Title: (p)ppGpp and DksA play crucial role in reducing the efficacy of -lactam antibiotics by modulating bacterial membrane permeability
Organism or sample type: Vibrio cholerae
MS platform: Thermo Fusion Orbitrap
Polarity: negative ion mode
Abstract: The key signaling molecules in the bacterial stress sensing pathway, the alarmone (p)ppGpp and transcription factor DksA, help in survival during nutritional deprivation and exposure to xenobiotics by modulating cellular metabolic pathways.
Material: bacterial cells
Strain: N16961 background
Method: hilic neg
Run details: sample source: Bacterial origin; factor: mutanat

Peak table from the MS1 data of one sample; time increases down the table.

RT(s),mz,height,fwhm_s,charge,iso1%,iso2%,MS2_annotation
65,434.2660,2.0e7,7,1,25,3,
65,227.2017,1.8e7,7,1,15,1,
65,375.2752,5.0e6,7,1,21,2,
65,420.2504,4.9e6,9,1,23,3,
65,403.3066,3.9e6,7,1,22,3,
65,393.2777,3.7e6,7,1,22,32,
65,365.2466,3.5e6,7,1,19,32,
65,410.2217,2.6e6,7,1,22,31,
65,269.2124,2.5e6,7,1,17,-,
65,372.2758,1.8e6,7,1,22,-,
65,400.3069,1.5e6,7,1,20,3,
65,225.1862,1.1e6,7,1,17,-,C14H25O2-
65,583.4944,1.1e6,7,-,-,-,
65,585.5103,1.0e6,5,1,36,-,C35H69O6-
65,628.4696,9.3e5,5,1,36,-,
65,602.4540,8.5e5,7,1,35,-,
65,390.2401,5.9e5,7,1,19,-,
65,301.1662,5.4e5,7,-,-,-,
65,361.1875,5.3e5,7,-,-,-,
65,641.4061,3.4e5,5,1,41,-,
65,271.2280,3.1e5,7,1,18,-,
65,325.1789,2.7e5,7,-,-,-,
65,347.1717,2.4e5,7,-,-,-,
65,785.4746,2.2e5,5,1,52,23,
65,137.0243,2.2e5,9,-,-,-,
65,757.1689,1.9e5,7,1,43,-,
65,277.1811,1.6e5,9,-,-,-,
65,309.1707,1.3e5,7,-,-,-,
65,233.1548,1.3e5,7,1,15,-,
65,313.0786,1.3e5,9,-,-,-,
65,267.1968,1.0e5,9,-,-,-,
65,211.1340,8.9e4,7,-,-,-,
65,213.1861,7.7e4,7,-,-,-,
65,305.1890,7.1e4,7,-,-,-,
65,337.1427,6.9e4,5,-,-,-,
65,327.1499,6.7e4,7,-,-,-,
65,297.0474,5.7e4,9,-,-,-,
67,473.2181,1.7e7,7,1,29,5,
67,459.2025,2.7e6,9,1,25,4,
67,449.1736,1.3e6,7,1,24,30,
67,456.2028,7.2e5,9,1,28,5,
67,239.0598,6.9e5,7,-,-,-,
67,199.1704,6.8e5,7,1,11,-,
67,293.1760,5.8e5,7,1,18,-,
67,361.2599,3.3e5,7,-,-,-,
67,241.1810,2.5e5,9,1,15,-,
67,223.0285,2.3e5,9,-,-,-,
67,243.1967,1.6e5,7,-,-,-,
67,375.2432,1.2e5,9,-,-,-,
67,82.9539,9.2e4,5,-,-,-,
67,240.0594,8.8e4,7,-,-,-,
67,299.2593,8.1e4,7,-,-,-,
67,241.0567,6.3e4,7,-,-,-,
67,171.0120,5.4e4,7,-,-,-,
69,270.2077,3.6e5,7,-,-,-,
69,215.1653,2.6e5,5,-,-,-,
69,171.1390,1.5e5,7,-,-,-,
69,286.1814,8.0e4,9,-,-,-,
69,152.0352,6.9e4,16,-,-,-,
69,110.8988,5.3e4,18,-,-,-,
69,179.0713,5.2e4,7,-,-,-,
70,165.0407,5.0e5,7,-,-,-,
70,183.1026,3.8e5,7,-,-,-,
70,437.2406,3.5e5,7,1,21,-,
70,151.0399,2.5e5,7,-,-,-,
70,157.1233,2.2e5,7,1,9,-,
70,233.0463,1.5e5,5,-,-,-,
70,225.0621,1.5e5,5,-,-,-,
70,258.1501,1.2e5,9,-,-,-,
70,182.0458,1.0e5,5,-,-,-,
70,139.1127,8.8e4,7,-,-,-,
70,213.1496,8.7e4,9,-,-,-,
70,489.2130,8.6e4,7,-,-,-,
70,511.3043,8.1e4,5,-,-,-,
70,728.2160,8.0e4,7,-,-,-,
70,110.9578,5.4e4,5,-,-,-,
72,483.2730,2.3e6,7,1,26,-,LPG 16:0; C22H45O9P [M-H]-
72,481.2574,1.1e6,7,1,24,-,LPG 16:1; C22H43O9P [M-H]-
72,509.2886,1.1e6,7,1,27,-,
72,134.8945,3.9e5,9,-,-,-,
72,121.0293,3.6e5,14,1,7,-,
72,253.1447,2.4e5,7,-,-,-,
72,162.9398,2.2e5,7,-,-,-,
72,197.8079,1.8e5,7,-,-,-,
72,195.8108,1.3e5,7,-,-,-,
72,136.8916,1.3e5,9,-,-,-,
72,129.0556,1.3e5,7,-,-,-,
72,135.9208,1.2e5,7,-,-,-,
72,163.0763,1.0e5,7,-,-,-,
72,144.0453,7.9e4,5,-,-,-,
72,199.8050,7.8e4,7,-,-,-,
72,505.2082,6.2e4,7,-,-,-,
72,445.1871,5.9e4,7,-,-,-,
72,135.0450,5.6e4,9,-,-,-,
74,455.2417,1.1e5,7,-,-,-,
76,285.1263,1.3e5,5,-,-,-,
76,129.0919,6.3e4,9,-,-,-,
76,728.5240,5.4e4,7,-,-,-,
77,688.4925,2.0e6,9,-,-,-,
77,714.5082,1.4e6,7,1,44,-,PE 34:2; C39H74NO8P [M-H]-
